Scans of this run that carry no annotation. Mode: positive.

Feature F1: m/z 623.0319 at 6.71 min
269.9228 -> 5
289.9303 -> 5
290.9150 -> 4
291.9248 -> 4
329.9477 -> 4
331.9424 -> 10
351.9500 -> 8
353.9445 -> 5
393.9621 -> 21
413.9698 -> 13
415.9657 -> 12
455.9818 -> 16
457.9773 -> 6
475.9890 -> 22
477.9854 -> 33
478.9857 -> 4
540.0032 -> 84
541.0068 -> 11
558.0140 -> 32
559.0180 -> 4
620.7064 -> 4
623.0317 -> 100

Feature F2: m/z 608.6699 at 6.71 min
284.9970 -> 1
296.3178 -> 24
297.3222 -> 5
299.0462 -> 1
300.3128 -> 3
301.3201 -> 1
324.3521 -> 2
325.3565 -> 1
338.3655 -> 1
352.3840 -> 17
353.3868 -> 6
354.3849 -> 1
356.3798 -> 2
357.3802 -> 1
437.1853 -> 1
590.6602 -> 8
591.6618 -> 4
606.6994 -> 1
608.6692 -> 100

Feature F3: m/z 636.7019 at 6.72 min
296.3142 -> 3
324.3479 -> 13
325.3517 -> 4
328.3436 -> 5
352.3833 -> 15
353.3886 -> 3
356.3768 -> 3
618.6901 -> 10
634.1459 -> 10
634.7349 -> 3
635.1486 -> 8
636.6991 -> 100

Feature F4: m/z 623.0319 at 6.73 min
269.9212 -> 4
289.9297 -> 6
290.9129 -> 4
291.9258 -> 4
329.9455 -> 4
331.9432 -> 11
351.9507 -> 6
353.9467 -> 4
393.9637 -> 18
395.9596 -> 3
413.9699 -> 14
415.9659 -> 11
455.9827 -> 17
457.9796 -> 6
475.9890 -> 19
477.9852 -> 34
478.9839 -> 4
540.0038 -> 86
541.0070 -> 10
558.0143 -> 32
620.7098 -> 5
623.0318 -> 100

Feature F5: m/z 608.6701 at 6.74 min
197.0587 -> 1
283.3018 -> 1
296.3186 -> 19
297.3221 -> 6
300.3110 -> 2
324.3520 -> 1
352.3846 -> 15
353.3864 -> 6
354.3916 -> 1
356.3782 -> 2
590.6592 -> 5
591.6629 -> 3
592.6686 -> 1
608.6697 -> 100

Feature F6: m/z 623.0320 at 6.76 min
269.9210 -> 4
287.9342 -> 4
289.9296 -> 6
329.9473 -> 4
331.9420 -> 10
351.9499 -> 7
353.9465 -> 4
373.9560 -> 4
393.9632 -> 20
413.9698 -> 12
415.9662 -> 13
455.9818 -> 18
457.9773 -> 5
475.9899 -> 20
477.9857 -> 31
540.0036 -> 83
541.0067 -> 9
558.0154 -> 27
620.7070 -> 5
623.0316 -> 100

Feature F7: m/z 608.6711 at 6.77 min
296.3184 -> 18
297.3227 -> 4
300.3178 -> 2
324.3480 -> 1
338.3716 -> 2
352.3835 -> 21
353.3883 -> 4
354.3956 -> 1
356.3833 -> 1
357.3768 -> 1
590.6588 -> 7
591.6686 -> 2
592.6646 -> 1
608.6702 -> 100

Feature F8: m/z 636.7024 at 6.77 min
295.1031 -> 2
311.2825 -> 2
324.3525 -> 10
325.3599 -> 3
328.3444 -> 4
352.3807 -> 8
353.3879 -> 6
413.2601 -> 2
618.6961 -> 8
619.7025 -> 2
634.1660 -> 2
635.1559 -> 4
636.7014 -> 100

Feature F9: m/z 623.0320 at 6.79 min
289.9282 -> 4
331.9420 -> 8
351.9504 -> 7
353.9444 -> 4
393.9633 -> 16
395.9581 -> 4
413.9705 -> 11
415.9666 -> 10
455.9825 -> 15
457.9803 -> 4
475.9887 -> 17
477.9847 -> 30
540.0038 -> 76
541.0062 -> 10
558.0149 -> 27
620.7095 -> 4
623.0317 -> 100

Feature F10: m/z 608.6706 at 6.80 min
282.2990 -> 1
296.3180 -> 16
297.3209 -> 4
300.3132 -> 2
301.3201 -> 1
324.3515 -> 1
325.3582 -> 1
338.3669 -> 1
352.3844 -> 17
353.3860 -> 3
356.3804 -> 2
357.3826 -> 1
590.6576 -> 7
591.6624 -> 3
608.6703 -> 100

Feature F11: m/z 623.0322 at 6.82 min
289.9290 -> 4
331.9430 -> 8
351.9502 -> 6
393.9630 -> 16
413.9707 -> 10
415.9669 -> 10
455.9818 -> 11
457.9801 -> 4
475.9903 -> 14
477.9851 -> 29
478.9847 -> 3
540.0038 -> 76
541.0060 -> 8
558.0139 -> 25
620.7072 -> 5
623.0316 -> 100

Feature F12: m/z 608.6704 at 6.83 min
282.3021 -> 1
296.3182 -> 20
297.3219 -> 4
300.3136 -> 2
301.3226 -> 1
324.3493 -> 1
338.3692 -> 1
352.3837 -> 18
353.3893 -> 5
354.3865 -> 1
356.3784 -> 3
357.3804 -> 1
590.6635 -> 6
591.6626 -> 4
592.6705 -> 1
608.6700 -> 100

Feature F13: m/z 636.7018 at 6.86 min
324.3519 -> 16
325.3557 -> 3
328.3518 -> 3
352.3832 -> 10
353.3907 -> 5
356.3781 -> 3
618.6891 -> 6
619.6943 -> 3
633.1548 -> 4
634.1567 -> 4
634.5558 -> 3
634.7188 -> 2
635.1363 -> 3
636.7026 -> 100

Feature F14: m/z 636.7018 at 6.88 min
284.8057 -> 2
296.3201 -> 2
310.3420 -> 2
324.3517 -> 9
325.3549 -> 2
326.3633 -> 3
352.3855 -> 11
353.3882 -> 3
356.3770 -> 3
618.6871 -> 4
619.7009 -> 4
633.1415 -> 2
634.1558 -> 2
634.7114 -> 2
635.1355 -> 4
636.7018 -> 100

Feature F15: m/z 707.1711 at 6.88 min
167.0284 -> 3
223.0450 -> 7
224.0425 -> 3
225.0267 -> 4
227.0231 -> 2
284.9953 -> 2
285.9995 -> 3
286.9941 -> 2
297.0709 -> 3
299.0534 -> 6
300.0483 -> 3
301.0444 -> 5
355.0620 -> 7
356.0605 -> 6
357.0565 -> 12
358.0613 -> 3
359.0219 -> 3
361.0177 -> 2
371.0926 -> 2
430.0804 -> 2
431.0809 -> 4
707.1708 -> 100

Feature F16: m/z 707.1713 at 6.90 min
167.0315 -> 2
223.0449 -> 8
224.0458 -> 2
225.0434 -> 4
284.9958 -> 2
286.9902 -> 2
299.0490 -> 5
300.0512 -> 2
301.0483 -> 3
343.0031 -> 2
355.0596 -> 6
356.0587 -> 5
357.0559 -> 8
358.0592 -> 2
359.0185 -> 3
360.0216 -> 4
361.0186 -> 3
372.0931 -> 2
373.0883 -> 4
431.0806 -> 3
432.0813 -> 2
707.1701 -> 100

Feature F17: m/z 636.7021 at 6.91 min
324.3531 -> 16
325.3533 -> 4
328.3466 -> 4
352.3873 -> 11
353.3881 -> 4
618.6949 -> 7
619.6836 -> 2
634.7042 -> 2
635.1263 -> 2
636.7019 -> 100

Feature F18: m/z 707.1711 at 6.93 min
149.0195 -> 2
223.0438 -> 6
224.0465 -> 3
225.0405 -> 2
284.9937 -> 5
285.9968 -> 2
286.9937 -> 2
299.0468 -> 4
300.0508 -> 3
301.0468 -> 3
343.0073 -> 2
355.0591 -> 7
356.0588 -> 4
357.0571 -> 11
358.0564 -> 2
359.0208 -> 3
360.0167 -> 3
361.0174 -> 5
372.0946 -> 2
430.0854 -> 2
431.0791 -> 2
707.1711 -> 100

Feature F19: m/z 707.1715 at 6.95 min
223.0436 -> 5
225.0300 -> 3
284.9952 -> 2
285.9997 -> 2
286.9923 -> 3
299.0474 -> 4
300.0464 -> 4
301.0501 -> 3
343.0031 -> 3
355.0606 -> 10
356.0589 -> 6
357.0584 -> 10
358.0587 -> 3
359.0218 -> 4
360.0175 -> 2
361.0157 -> 5
371.0911 -> 2
372.0942 -> 3
373.0891 -> 3
429.0849 -> 3
431.0831 -> 2
707.1703 -> 100

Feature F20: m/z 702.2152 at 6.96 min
73.0080 -> 8
149.0169 -> 9
223.0452 -> 37
225.0253 -> 17
266.9836 -> 11
281.0393 -> 15
284.9962 -> 29
285.9968 -> 12
297.0711 -> 8
299.0507 -> 44
300.0496 -> 15
341.0039 -> 12
355.0598 -> 100
356.0615 -> 39
357.0570 -> 17
359.0179 -> 60
360.0183 -> 18
371.0903 -> 16
373.0809 -> 8
429.0806 -> 23
430.0888 -> 10
431.0778 -> 11

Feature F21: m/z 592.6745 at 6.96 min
299.0453 -> 1
311.2940 -> 1
312.3126 -> 1
340.3803 -> 1
592.6751 -> 100

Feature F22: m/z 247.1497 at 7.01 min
80.9103 -> 4
107.0290 -> 10
124.0569 -> 100
125.0592 -> 4
148.0597 -> 25
149.0642 -> 6
165.0886 -> 14

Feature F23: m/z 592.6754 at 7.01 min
283.2495 -> 1
310.3008 -> 1
340.3812 -> 1
589.4263 -> 1
592.6757 -> 100

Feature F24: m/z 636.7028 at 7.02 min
324.3512 -> 10
325.3534 -> 4
338.3704 -> 2
352.3824 -> 14
353.3842 -> 4
618.6878 -> 4
619.6954 -> 3
633.1592 -> 2
634.4191 -> 2
634.7188 -> 2
635.1445 -> 2
636.7021 -> 100

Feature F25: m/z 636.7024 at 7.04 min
109.0676 -> 2
324.3500 -> 15
325.3518 -> 4
352.3855 -> 13
353.3862 -> 5
380.4140 -> 2
618.6831 -> 4
618.7275 -> 3
619.6904 -> 3
634.1578 -> 4
635.1456 -> 3
636.7026 -> 100

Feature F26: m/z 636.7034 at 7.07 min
184.8663 -> 3
284.8018 -> 2
324.3496 -> 12
325.3555 -> 4
328.3481 -> 6
352.3866 -> 15
353.3889 -> 4
469.1993 -> 3
618.6906 -> 5
619.7025 -> 4
633.4626 -> 2
635.1476 -> 6
636.7028 -> 100

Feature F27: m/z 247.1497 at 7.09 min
83.0230 -> 4
107.0271 -> 6
124.0574 -> 100
125.0603 -> 8
131.0576 -> 2
148.0600 -> 26
165.0895 -> 13
189.0895 -> 2

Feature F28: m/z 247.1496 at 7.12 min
65.9944 -> 5
107.0278 -> 7
124.0571 -> 100
125.0586 -> 8
148.0619 -> 27
149.0598 -> 3
165.0886 -> 13
189.0897 -> 5

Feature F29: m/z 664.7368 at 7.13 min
184.8660 -> 8
284.8013 -> 7
352.3815 -> 22
353.3825 -> 11
439.1951 -> 10
495.2635 -> 20
496.2724 -> 10
551.3268 -> 15
552.3286 -> 4
608.3912 -> 5
622.0211 -> 8
623.0317 -> 4
664.7319 -> 100

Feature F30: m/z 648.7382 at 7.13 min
393.2099 -> 4
648.7405 -> 100

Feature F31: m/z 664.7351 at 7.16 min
107.0522 -> 4
107.9338 -> 5
286.8275 -> 5
352.3833 -> 38
353.3883 -> 12
359.0189 -> 4
439.1944 -> 9
495.2668 -> 16
496.2678 -> 14
551.3207 -> 13
552.3217 -> 6
607.3928 -> 9
622.0266 -> 7
647.7316 -> 5
664.7346 -> 100

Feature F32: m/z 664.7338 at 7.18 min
284.7984 -> 7
338.3664 -> 4
352.3835 -> 34
353.3885 -> 6
356.3752 -> 4
439.1965 -> 7
495.2614 -> 33
496.2735 -> 7
497.2641 -> 5
551.3310 -> 15
552.3320 -> 6
607.3879 -> 11
608.4031 -> 6
622.0306 -> 8
646.7162 -> 6
662.7163 -> 4
664.7344 -> 100

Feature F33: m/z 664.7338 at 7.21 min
97.0298 -> 5
184.8675 -> 5
284.7983 -> 9
332.9926 -> 4
352.3854 -> 29
353.3850 -> 7
437.1913 -> 7
439.1985 -> 12
495.2617 -> 32
496.2642 -> 11
551.3298 -> 19
552.3278 -> 6
607.3901 -> 12
608.3932 -> 6
622.0591 -> 8
646.7129 -> 7
662.7206 -> 5
664.7311 -> 100

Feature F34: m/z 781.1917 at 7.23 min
149.0185 -> 4
223.0443 -> 6
266.9798 -> 3
284.9945 -> 6
299.0483 -> 6
300.0502 -> 5
301.0440 -> 3
355.0605 -> 13
356.0600 -> 12
357.0596 -> 18
358.0579 -> 5
359.0199 -> 4
360.0166 -> 8
361.0162 -> 7
371.0911 -> 5
372.0916 -> 3
374.0921 -> 3
430.0841 -> 4
431.0777 -> 4
432.0819 -> 3
437.1921 -> 3
781.1888 -> 100

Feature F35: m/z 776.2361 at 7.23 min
167.0299 -> 6
223.0455 -> 31
224.0472 -> 6
225.0252 -> 9
239.0758 -> 6
281.0366 -> 8
284.9969 -> 22
297.0686 -> 12
299.0494 -> 49
300.0487 -> 8
341.0025 -> 9
355.0598 -> 100
356.0608 -> 27
357.0565 -> 18
359.0178 -> 32
360.0166 -> 7
371.0948 -> 24
372.0900 -> 10
373.0913 -> 7
429.0800 -> 20
430.0857 -> 7
445.1136 -> 7

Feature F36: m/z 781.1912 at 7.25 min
167.0294 -> 4
223.0459 -> 10
224.0439 -> 6
225.0353 -> 6
284.8003 -> 5
284.9981 -> 5
285.9945 -> 4
299.0494 -> 13
300.0472 -> 5
301.0496 -> 8
355.0590 -> 21
356.0625 -> 15
357.0583 -> 15
358.0575 -> 5
359.0222 -> 6
360.0219 -> 6
361.0207 -> 9
371.0891 -> 6
373.0922 -> 6
430.0797 -> 6
431.0777 -> 8
781.1929 -> 100

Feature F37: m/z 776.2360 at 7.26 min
167.0311 -> 9
223.0455 -> 31
224.0445 -> 7
225.0266 -> 8
281.0370 -> 11
284.9958 -> 22
285.9957 -> 7
297.0693 -> 7
299.0485 -> 33
300.0486 -> 11
301.0474 -> 11
341.0060 -> 11
355.0605 -> 100
356.0607 -> 30
357.0601 -> 15
359.0191 -> 35
360.0199 -> 8
371.0925 -> 26
372.0940 -> 13
429.0805 -> 19
430.0822 -> 8
445.1134 -> 8

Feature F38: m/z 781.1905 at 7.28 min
223.0445 -> 11
224.0441 -> 5
225.0377 -> 5
281.0356 -> 5
284.9987 -> 5
285.9955 -> 3
286.9958 -> 3
299.0484 -> 14
300.0502 -> 7
301.0467 -> 8
355.0610 -> 17
356.0615 -> 15
357.0590 -> 22
358.0591 -> 6
359.0203 -> 6
360.0193 -> 4
361.0161 -> 7
371.0909 -> 6
372.0955 -> 4
373.0907 -> 3
431.0784 -> 5
781.1907 -> 100

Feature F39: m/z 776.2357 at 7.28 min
167.0312 -> 10
223.0432 -> 23
224.0468 -> 8
225.0241 -> 13
266.9842 -> 8
281.0388 -> 11
284.9951 -> 24
297.0687 -> 9
299.0493 -> 47
300.0494 -> 16
355.0586 -> 100
356.0601 -> 31
357.0562 -> 22
359.0196 -> 45
360.0177 -> 13
361.0149 -> 10
371.0917 -> 33
372.0935 -> 13
373.0732 -> 9
429.0816 -> 24
430.0841 -> 13
445.1151 -> 8

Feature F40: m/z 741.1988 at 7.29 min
147.0411 -> 14
149.0197 -> 16
167.0311 -> 25
168.0284 -> 7
221.0644 -> 8
225.0218 -> 16
239.0784 -> 18
281.0406 -> 16
284.9980 -> 6
299.0482 -> 100
300.0493 -> 16
301.0478 -> 13
341.0059 -> 9
344.9666 -> 10
345.9647 -> 6
355.0621 -> 18
356.0572 -> 6
359.0191 -> 49
360.0174 -> 6
361.0193 -> 7
415.0292 -> 25
429.0777 -> 10

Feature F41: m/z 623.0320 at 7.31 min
269.9226 -> 4
289.9308 -> 6
311.9348 -> 4
329.9461 -> 4
331.9425 -> 10
351.9494 -> 8
353.9454 -> 4
373.9555 -> 4
393.9634 -> 18
395.9590 -> 4
413.9702 -> 12
415.9655 -> 12
455.9820 -> 16
457.9776 -> 5
475.9892 -> 18
477.9850 -> 36
478.9838 -> 4
540.0034 -> 82
541.0071 -> 11
558.0148 -> 26
620.7072 -> 7
623.0308 -> 100

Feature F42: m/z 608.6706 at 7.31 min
282.2997 -> 1
283.3033 -> 1
296.3180 -> 20
297.3223 -> 4
300.3124 -> 3
324.3498 -> 1
338.3679 -> 1
352.3841 -> 18
353.3867 -> 6
354.3895 -> 1
356.3789 -> 2
357.3817 -> 1
437.1840 -> 1
590.6604 -> 6
591.6629 -> 3
592.6614 -> 1
608.6695 -> 100

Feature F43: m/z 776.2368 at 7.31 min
167.0331 -> 13
223.0448 -> 27
225.0249 -> 9
266.9839 -> 13
281.0382 -> 15
284.9970 -> 25
299.0482 -> 41
300.0474 -> 10
301.0468 -> 8
341.0077 -> 8
355.0595 -> 100
356.0607 -> 44
357.0619 -> 20
359.0183 -> 42
360.0194 -> 15
361.0195 -> 8
371.0942 -> 30
372.0934 -> 10
429.0818 -> 20
430.0817 -> 12
431.0765 -> 7
446.1163 -> 8

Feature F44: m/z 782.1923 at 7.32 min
162.8829 -> 6
190.8800 -> 4
223.0474 -> 11
283.0342 -> 7
284.8000 -> 6
299.0508 -> 10
301.0545 -> 8
302.0453 -> 5
355.0586 -> 6
356.0645 -> 13
357.0608 -> 20
358.0564 -> 6
359.0174 -> 6
360.0230 -> 8
361.0185 -> 14
431.0918 -> 4
433.0849 -> 5
780.6448 -> 5
782.1938 -> 100

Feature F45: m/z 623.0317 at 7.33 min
289.9295 -> 5
329.9471 -> 4
331.9424 -> 8
333.9378 -> 4
351.9492 -> 8
353.9447 -> 3
393.9627 -> 19
413.9698 -> 11
415.9677 -> 10
455.9823 -> 15
457.9773 -> 5
475.9890 -> 16
477.9846 -> 30
540.0035 -> 78
541.0068 -> 8
558.0155 -> 25
620.7067 -> 8
623.0317 -> 100

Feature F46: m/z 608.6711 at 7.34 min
296.3175 -> 18
297.3214 -> 4
300.3132 -> 2
301.3196 -> 1
324.3523 -> 1
338.3701 -> 1
352.3841 -> 17
353.3892 -> 4
356.3826 -> 2
590.6588 -> 7
591.6595 -> 3
592.6694 -> 1
606.6834 -> 1
608.6699 -> 100

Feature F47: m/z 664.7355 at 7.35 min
136.0329 -> 4
162.8819 -> 4
184.8660 -> 5
284.7975 -> 5
352.3854 -> 22
353.3871 -> 8
439.1982 -> 15
495.2624 -> 43
496.2691 -> 11
497.2686 -> 4
551.3290 -> 27
552.3303 -> 7
607.3879 -> 12
608.3933 -> 8
662.7227 -> 5
664.7344 -> 100

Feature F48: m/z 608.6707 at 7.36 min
282.3042 -> 1
296.3189 -> 18
297.3215 -> 4
298.3310 -> 1
300.3124 -> 2
324.3490 -> 1
338.3689 -> 1
352.3842 -> 19
353.3856 -> 5
354.3751 -> 1
356.3796 -> 1
357.3802 -> 1
437.1810 -> 1
590.6591 -> 6
591.6627 -> 3
608.6697 -> 100

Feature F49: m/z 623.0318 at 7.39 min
289.9289 -> 6
329.9474 -> 3
331.9413 -> 10
351.9500 -> 8
353.9467 -> 4
373.9536 -> 3
393.9630 -> 18
395.9586 -> 4
413.9700 -> 13
415.9658 -> 11
455.9823 -> 16
457.9791 -> 5
475.9887 -> 16
477.9850 -> 32
478.9811 -> 4
540.0032 -> 82
541.0068 -> 10
558.0152 -> 24
620.7073 -> 8
623.0316 -> 100

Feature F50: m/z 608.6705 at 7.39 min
58.0247 -> 1
80.9093 -> 1
296.3179 -> 23
297.3217 -> 5
300.3139 -> 2
301.3190 -> 1
324.3527 -> 1
338.3671 -> 2
339.3773 -> 1
352.3837 -> 18
353.3850 -> 5
354.3935 -> 1
356.3806 -> 2
590.6578 -> 6
591.6612 -> 3
592.6674 -> 1
606.6902 -> 1
608.6702 -> 100

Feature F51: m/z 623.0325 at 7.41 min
269.9213 -> 4
287.9334 -> 4
289.9296 -> 7
290.9155 -> 4
331.9441 -> 12
351.9520 -> 8
353.9437 -> 4
373.9572 -> 5
393.9628 -> 21
395.9581 -> 4
413.9701 -> 13
415.9651 -> 12
455.9814 -> 19
457.9782 -> 5
475.9881 -> 22
477.9850 -> 35
478.9852 -> 4
540.0030 -> 84
541.0066 -> 9
558.0141 -> 28
620.7041 -> 8
623.0325 -> 100

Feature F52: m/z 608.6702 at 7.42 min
282.3025 -> 1
296.3184 -> 22
297.3216 -> 4
300.3153 -> 2
301.3172 -> 1
324.3474 -> 1
338.3704 -> 1
352.3850 -> 19
353.3890 -> 6
354.3839 -> 1
356.3795 -> 1
437.1909 -> 1
590.6598 -> 7
591.6602 -> 3
592.6676 -> 1
608.6707 -> 100

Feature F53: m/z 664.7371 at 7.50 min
284.7990 -> 6
352.3859 -> 29
353.3911 -> 5
383.1290 -> 5
437.1850 -> 6
439.1964 -> 5
495.2645 -> 17
496.2681 -> 10
551.3307 -> 13
607.3930 -> 4
662.4807 -> 3
664.7343 -> 100

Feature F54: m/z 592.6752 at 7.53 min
196.9691 -> 1
299.0530 -> 1
312.3160 -> 1
592.6752 -> 100

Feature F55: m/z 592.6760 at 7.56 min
210.1362 -> 1
284.3169 -> 2
311.2898 -> 1
355.0581 -> 1
592.6752 -> 100

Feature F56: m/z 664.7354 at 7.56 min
284.7986 -> 9
285.7986 -> 4
291.1413 -> 3
352.3809 -> 35
353.3896 -> 9
356.3769 -> 4
437.1946 -> 6
439.2050 -> 7
495.2645 -> 8
496.2728 -> 4
551.3278 -> 6
552.3250 -> 5
553.3295 -> 3
607.3870 -> 6
622.0231 -> 5
646.7162 -> 4
664.7323 -> 100

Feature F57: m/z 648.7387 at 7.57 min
261.1294 -> 3
648.7377 -> 100

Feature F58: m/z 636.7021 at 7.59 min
284.8017 -> 2
324.3511 -> 17
325.3555 -> 6
328.3449 -> 2
352.3829 -> 16
353.3889 -> 4
356.3766 -> 2
361.1465 -> 2
469.2000 -> 2
618.6880 -> 8
619.6919 -> 2
633.4504 -> 3
634.4174 -> 2
634.7257 -> 4
635.1422 -> 2
636.7029 -> 100

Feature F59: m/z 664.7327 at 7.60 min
284.7986 -> 7
352.3835 -> 33
353.3846 -> 10
437.1951 -> 4
439.1928 -> 5
495.2628 -> 16
496.2679 -> 4
551.3267 -> 15
552.3290 -> 5
607.3939 -> 5
646.7114 -> 6
661.4716 -> 3
662.3251 -> 3
664.7353 -> 100

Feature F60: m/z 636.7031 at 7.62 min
123.0868 -> 2
310.3385 -> 2
324.3525 -> 15
325.3547 -> 6
352.3833 -> 14
353.3895 -> 4
618.6887 -> 7
619.6954 -> 4
634.4200 -> 2
634.7140 -> 4
636.7034 -> 100

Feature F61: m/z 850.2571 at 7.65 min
167.0314 -> 6
223.0448 -> 26
225.0263 -> 9
281.0374 -> 10
284.9962 -> 22
297.0700 -> 8
299.0505 -> 31
300.0511 -> 8
341.0057 -> 7
355.0601 -> 100
356.0604 -> 34
357.0602 -> 20
359.0194 -> 30
360.0197 -> 8
361.0180 -> 8
371.0934 -> 36
372.0928 -> 17
373.0854 -> 9
415.0302 -> 7
429.0812 -> 22
430.0840 -> 8
445.1130 -> 9

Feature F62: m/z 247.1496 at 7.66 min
83.0241 -> 6
107.0277 -> 4
124.0574 -> 100
125.0608 -> 10
148.0593 -> 28
149.0595 -> 5
165.0895 -> 7

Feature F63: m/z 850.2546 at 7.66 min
149.0189 -> 8
167.0323 -> 11
223.0446 -> 23
224.0466 -> 9
284.9942 -> 27
297.0709 -> 8
299.0493 -> 41
300.0488 -> 12
341.0092 -> 9
355.0598 -> 100
356.0606 -> 43
357.0588 -> 20
359.0179 -> 29
360.0202 -> 14
361.0166 -> 7
371.0918 -> 54
372.0939 -> 10
373.0821 -> 10
415.0282 -> 6
429.0815 -> 27
430.0831 -> 10
445.1155 -> 14

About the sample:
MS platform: impact HD
Sample: run type: blank
Dataset: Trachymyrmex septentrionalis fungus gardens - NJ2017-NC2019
